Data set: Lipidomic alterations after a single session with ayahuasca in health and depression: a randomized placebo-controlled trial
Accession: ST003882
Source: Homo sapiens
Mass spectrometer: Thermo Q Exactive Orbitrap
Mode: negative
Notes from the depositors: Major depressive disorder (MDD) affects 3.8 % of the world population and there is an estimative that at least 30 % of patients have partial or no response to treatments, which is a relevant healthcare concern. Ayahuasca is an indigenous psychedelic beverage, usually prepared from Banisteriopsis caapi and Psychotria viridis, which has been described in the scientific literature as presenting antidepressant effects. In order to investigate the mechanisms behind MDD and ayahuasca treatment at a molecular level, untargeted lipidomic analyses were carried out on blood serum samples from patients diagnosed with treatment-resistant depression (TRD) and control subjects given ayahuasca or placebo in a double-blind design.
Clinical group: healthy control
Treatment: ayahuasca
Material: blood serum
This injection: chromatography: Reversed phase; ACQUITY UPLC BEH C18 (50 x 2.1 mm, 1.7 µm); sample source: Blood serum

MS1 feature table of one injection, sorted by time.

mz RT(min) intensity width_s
245.176 12.23 1.9e5 8
433.244 12.24 3.9e5 61
212.129 12.24 3.5e5 88
360.017 12.24 3.2e5 9
311.127 12.24 2.6e5 70
465.987 12.24 2.4e5 8
397.200 12.24 2.3e5 16
144.111 12.24 2.1e5 19
301.202 12.25 3.7e5 77
445.208 12.25 3.6e5 74
459.327 12.25 3.6e5 45
139.076 12.25 2.9e5 55
549.525 12.25 2.9e5 52
382.341 12.25 2.9e5 41
203.093 12.25 2.5e5 11
126.905 12.25 2.4e5 6
110.976 12.25 2.1e5 5
358.962 12.25 2.1e5 13
211.059 12.25 2.0e5 11
180.067 12.25 1.9e5 6
349.142 12.26 2.3e5 18
151.076 12.27 2.6e5 6
369.192 12.27 2.4e5 4
313.175 12.29 4.0e5 22
457.281 12.29 3.6e5 74
391.198 12.29 3.5e5 74
517.301 12.29 3.5e5 85
217.014 12.29 3.1e5 13
255.088 12.29 3.0e5 20
141.053 12.29 2.8e5 17
424.180 12.29 2.0e5 6
425.195 12.29 1.7e5 6
241.181 12.30 4.0e5 76
473.277 12.30 3.5e5 9
501.307 12.30 3.0e5 85
424.388 12.30 2.9e5 19
315.254 12.30 2.8e5 33
287.045 12.30 2.1e5 9
154.947 12.30 2.0e5 4
509.353 12.31 2.6e5 13
339.158 12.31 2.5e5 12
320.110 12.31 2.4e5 14
355.176 12.31 2.2e5 6
261.134 12.32 3.2e5 89
395.148 12.32 2.0e5 7
361.042 12.32 1.8e5 7
313.275 12.33 2.9e5 49
267.233 12.33 2.6e5 4
247.119 12.33 2.2e5 7
397.224 12.33 2.2e5 4
172.106 12.33 2.2e5 4
341.206 12.33 1.9e5 7
503.250 12.33 1.8e5 8
670.574 12.35 3.7e5 21
519.149 12.35 3.2e5 66
133.992 12.35 3.2e5 91
427.234 12.35 2.9e5 6
469.158 12.35 2.7e5 32
483.173 12.35 2.6e5 12
291.145 12.35 2.3e5 9
517.265 12.35 2.2e5 12
101.934 12.35 2.1e5 5
389.290 12.35 1.9e5 6
357.156 12.36 3.1e5 56
207.066 12.36 2.3e5 7
253.107 12.37 3.1e5 71
523.256 12.37 2.7e5 33
351.252 12.37 2.6e5 4
277.129 12.37 2.5e5 6
343.140 12.37 2.4e5 6
353.306 12.37 2.3e5 4
201.150 12.37 1.9e5 11
467.374 12.38 2.4e5 6
118.918 12.38 2.0e5 11
423.421 12.38 2.0e5 13
508.239 12.38 1.9e5 9
110.976 12.39 2.6e5 19
343.249 12.39 2.3e5 12
327.191 12.40 4.0e5 112
391.234 12.40 2.4e5 10
279.100 12.40 2.2e5 22
369.191 12.40 2.1e5 7
323.090 12.40 2.1e5 4
545.333 12.40 2.0e5 9
117.056 12.40 1.8e5 7
245.139 12.42 3.2e5 84
397.332 12.42 3.1e5 110
661.548 12.43 3.8e5 99
371.280 12.43 2.6e5 11
531.281 12.43 2.4e5 9
187.134 12.44 3.5e5 115
197.082 12.44 2.5e5 11
243.196 12.44 2.4e5 24
377.966 12.44 2.2e5 13
406.272 12.44 2.1e5 6
352.213 12.45 2.6e5 10
387.239 12.45 2.5e5 11
347.207 12.45 2.3e5 16
112.077 12.45 2.2e5 12
233.103 12.45 2.0e5 12
125.061 12.46 2.9e5 7
284.990 12.46 2.2e5 13
329.197 12.46 2.1e5 16
167.071 12.48 2.4e5 6
261.171 12.48 2.4e5 7
431.265 12.49 2.6e5 7
117.919 12.49 2.5e5 57
392.156 12.49 2.4e5 6
211.098 12.49 2.4e5 19
413.327 12.49 1.9e5 6
287.045 12.49 1.7e5 4
501.270 12.50 2.7e5 9
135.045 12.50 2.7e5 23
341.306 12.50 2.4e5 13
214.189 12.50 2.3e5 7
117.929 12.50 2.0e5 20
361.042 12.50 1.8e5 8
353.199 12.51 2.4e5 11
323.126 12.51 2.4e5 12
450.198 12.51 2.4e5 9
437.195 12.51 2.4e5 17
169.051 12.51 2.4e5 39
297.135 12.51 2.3e5 18
341.223 12.51 2.0e5 10
431.192 12.51 1.9e5 11
203.030 12.52 3.4e5 64
159.979 12.54 3.5e5 96
380.157 12.54 2.8e5 8
447.035 12.54 2.5e5 5
131.071 12.54 2.5e5 46
339.217 12.54 1.6e5 8
216.992 12.55 3.4e5 29
365.236 12.55 2.6e5 6
385.223 12.55 2.4e5 4
353.306 12.55 2.4e5 24
144.111 12.55 2.4e5 18
339.158 12.55 2.3e5 7
369.168 12.55 1.9e5 6
217.014 12.56 3.0e5 8
255.088 12.56 2.7e5 9
355.176 12.56 2.5e5 31
369.264 12.56 2.5e5 19
195.103 12.56 2.4e5 18
385.260 12.56 2.3e5 11
314.168 12.56 2.1e5 13
267.124 12.56 2.1e5 6
201.031 12.56 1.5e5 7
125.995 12.57 3.5e5 71
145.087 12.57 2.5e5 49
168.030 12.57 2.5e5 10
311.150 12.57 2.4e5 12
269.103 12.57 2.3e5 4
214.109 12.57 2.0e5 12
351.158 12.57 1.9e5 6
383.316 12.58 2.4e5 3
166.087 12.58 2.2e5 9
245.176 12.58 2.2e5 10
459.224 12.58 2.1e5 17
444.261 12.58 2.1e5 4
424.388 12.58 1.9e5 7
443.046 12.59 1.9e5 6
467.374 12.59 1.9e5 5
343.249 12.59 1.8e5 6
206.995 12.61 3.5e5 94
477.270 12.61 2.4e5 13
478.229 12.61 2.0e5 8
395.148 12.61 2.0e5 5
291.145 12.61 1.9e5 13
325.142 12.62 2.9e5 51
217.014 12.62 2.6e5 4
371.280 12.62 2.4e5 9
523.256 12.62 2.2e5 14
227.054 12.63 3.1e5 58
118.918 12.63 2.7e5 16
313.202 12.63 2.3e5 16
280.040 12.63 2.0e5 18
125.061 12.63 1.9e5 6
385.223 12.63 1.7e5 8
282.252 12.64 2.2e5 10
201.150 12.64 2.0e5 6
159.103 12.65 2.5e5 26
341.160 12.65 2.5e5 9
117.056 12.65 2.1e5 10
297.170 12.65 1.8e5 11
397.224 12.65 1.8e5 4
401.182 12.67 3.4e5 6
475.175 12.67 2.8e5 8
391.234 12.67 2.4e5 4
397.245 12.67 2.2e5 11
245.176 12.67 2.0e5 4
127.076 12.68 3.5e5 122
231.124 12.68 2.6e5 32
536.271 12.68 2.4e5 4
343.140 12.68 2.3e5 11
126.905 12.68 2.2e5 17
361.012 12.68 2.1e5 9
371.244 12.68 2.1e5 10
339.121 12.69 2.2e5 6
141.092 12.69 1.5e5 4
315.254 12.70 2.4e5 23
325.106 12.70 2.0e5 4
153.023 12.70 1.9e5 11
357.228 12.72 2.4e5 9
383.317 12.72 2.1e5 8
269.103 12.72 2.0e5 9
389.291 12.72 1.8e5 9
284.990 12.73 2.5e5 7
255.088 12.73 2.3e5 7
137.061 12.73 2.2e5 12
408.151 12.73 1.7e5 4
113.926 12.74 3.3e5 81
311.259 12.74 2.3e5 12
419.265 12.74 2.1e5 9
195.103 12.74 2.1e5 10
465.987 12.74 2.0e5 9
168.030 12.74 1.8e5 11
424.388 12.74 1.8e5 8
438.199 12.74 1.5e5 3
360.017 12.75 2.8e5 42
494.224 12.75 2.4e5 14
531.316 12.75 2.4e5 8
110.976 12.75 2.3e5 16
309.153 12.75 1.9e5 7
101.061 12.75 1.7e5 6
341.306 12.75 1.7e5 3
487.255 12.76 2.8e5 6
101.934 12.76 2.3e5 31
277.129 12.76 2.2e5 11
297.135 12.76 2.0e5 4
341.223 12.76 1.7e5 8
431.192 12.76 1.7e5 10
778.586 12.76 1.6e5 7
317.124 12.76 1.5e5 3
183.103 12.78 2.5e5 35
351.252 12.78 1.8e5 20
424.179 12.79 2.2e5 15
347.208 12.79 2.1e5 9
467.374 12.79 1.9e5 4
425.364 12.79 1.9e5 9
475.291 12.79 1.9e5 7
295.095 12.80 3.0e5 72
287.994 12.80 2.8e5 64
197.082 12.80 2.2e5 16
125.097 12.80 2.2e5 15
288.031 12.80 1.9e5 6
128.035 12.80 1.7e5 4
361.989 12.80 1.7e5 6
335.127 12.81 3.5e5 24
436.182 12.81 2.9e5 32
377.218 12.81 2.6e5 6
452.214 12.81 2.6e5 10
495.442 12.81 2.5e5 30
283.118 12.81 2.2e5 16
259.082 12.81 2.2e5 9
520.279 12.81 2.2e5 9
397.245 12.81 1.8e5 6
443.228 12.81 1.6e5 4
160.974 12.82 3.4e5 71
286.969 12.82 2.4e5 21
380.157 12.82 2.1e5 19
420.187 12.82 2.0e5 15
369.168 12.82 1.7e5 7
410.163 12.83 3.8e5 82
397.200 12.83 2.9e5 33
321.111 12.83 2.6e5 52
357.156 12.83 2.6e5 31
425.276 12.83 2.5e5 27
338.240 12.83 2.4e5 7
392.157 12.83 2.3e5 6
282.252 12.83 1.7e5 9
369.128 12.85 3.7e5 71
241.071 12.85 3.3e5 29
395.166 12.85 2.0e5 6
401.181 12.85 2.0e5 11
358.962 12.85 2.0e5 13
293.116 12.86 2.1e5 14
415.174 12.86 1.8e5 6
220.981 12.86 1.7e5 4
158.939 12.86 1.6e5 5
381.168 12.87 3.3e5 61
291.145 12.87 2.1e5 4
229.072 12.87 2.1e5 6
125.061 12.87 1.8e5 8
213.016 12.88 2.9e5 11
166.087 12.88 2.3e5 5
334.970 12.88 2.2e5 23
267.124 12.88 2.1e5 11
156.991 12.88 2.1e5 10
144.111 12.88 2.0e5 4
481.221 12.88 2.0e5 11
449.195 12.88 1.7e5 6
341.137 12.89 3.6e5 84
437.195 12.89 2.8e5 32
487.255 12.89 1.7e5 14
132.923 12.91 3.8e5 98
424.179 12.91 2.6e5 11
541.323 12.91 2.2e5 9
469.158 12.91 2.0e5 4
385.223 12.91 1.7e5 10
179.956 12.92 2.5e5 15
381.132 12.92 2.3e5 17
341.223 12.92 2.3e5 6
517.301 12.92 2.1e5 4
494.224 12.92 2.0e5 11
411.162 12.92 1.9e5 10
293.080 12.93 2.9e5 31
295.131 12.93 2.0e5 8
391.153 12.93 1.9e5 6
371.280 12.93 1.8e5 6
363.122 12.94 2.1e5 13
361.989 12.94 2.0e5 4
126.905 12.94 2.0e5 12
351.158 12.94 1.9e5 15
211.953 12.95 2.7e5 14
335.236 12.95 2.0e5 11
149.061 12.95 1.7e5 4
328.184 12.95 1.4e5 6
411.179 12.97 3.3e5 51
309.111 12.97 3.1e5 58
475.255 12.97 2.6e5 31
395.166 12.97 2.1e5 5
355.111 12.97 1.7e5 7
307.095 12.98 3.6e5 60
216.992 12.98 2.7e5 9
197.082 12.98 2.3e5 6
323.090 12.98 2.2e5 7
369.192 12.98 1.9e5 7
487.290 12.98 1.7e5 6
108.996 12.99 3.0e5 99
337.142 12.99 2.9e5 54
397.162 12.99 2.8e5 40
157.908 12.99 2.6e5 12
233.103 12.99 2.4e5 25
214.109 12.99 2.2e5 10
337.106 12.99 2.1e5 12
383.316 12.99 1.9e5 6
454.194 12.99 1.4e5 8
317.124 13.00 2.5e5 16
325.106 13.00 2.2e5 11
417.323 13.00 2.2e5 9
438.198 13.00 1.8e5 14
387.239 13.00 1.6e5 5
279.101 13.01 2.8e5 33
453.226 13.01 2.6e5 16
155.911 13.01 2.5e5 14
367.262 13.01 2.4e5 13
259.082 13.01 2.3e5 14
508.240 13.01 2.2e5 11
525.247 13.01 2.1e5 11
367.285 13.01 1.8e5 11
173.886 13.03 3.7e5 20
323.127 13.03 2.9e5 35
230.915 13.03 2.9e5 14
395.184 13.03 2.7e5 36
450.198 13.03 2.7e5 29
467.206 13.03 2.6e5 43
367.134 13.03 1.7e5 14
173.004 13.04 3.9e5 22
349.142 13.04 3.5e5 46
297.135 13.04 2.0e5 13
175.001 13.04 1.7e5 10
197.930 13.05 3.9e5 39
351.122 13.05 3.6e5 35
541.323 13.05 3.1e5 27
203.093 13.05 2.5e5 51
281.037 13.05 2.1e5 6
380.032 13.06 3.5e5 15
296.065 13.06 3.5e5 28
144.870 13.06 3.2e5 16
146.867 13.06 3.1e5 16
200.905 13.06 2.6e5 14
452.214 13.06 2.4e5 6
101.934 13.06 2.0e5 14
453.190 13.06 1.6e5 6
413.195 13.06 1.3e5 6
451.211 13.07 3.8e5 99
117.929 13.07 2.2e5 13
253.085 13.07 2.1e5 16
395.147 13.07 2.0e5 12
152.936 13.07 1.9e5 6
198.114 13.07 1.9e5 13
561.289 13.07 1.9e5 6
231.087 13.09 3.7e5 33
269.140 13.09 2.1e5 12
299.113 13.09 2.0e5 9
140.913 13.09 2.0e5 5
213.077 13.10 3.4e5 54
255.088 13.10 3.1e5 32
159.103 13.10 2.6e5 31
684.598 13.10 2.2e5 8
511.331 13.10 2.1e5 23
220.981 13.10 2.0e5 10
247.119 13.10 2.0e5 18
137.061 13.10 1.9e5 7
261.098 13.10 1.7e5 6
407.148 13.10 1.7e5 6
101.061 13.10 1.7e5 6
377.173 13.10 1.6e5 16
187.061 13.11 3.2e5 36
491.244 13.11 2.3e5 13
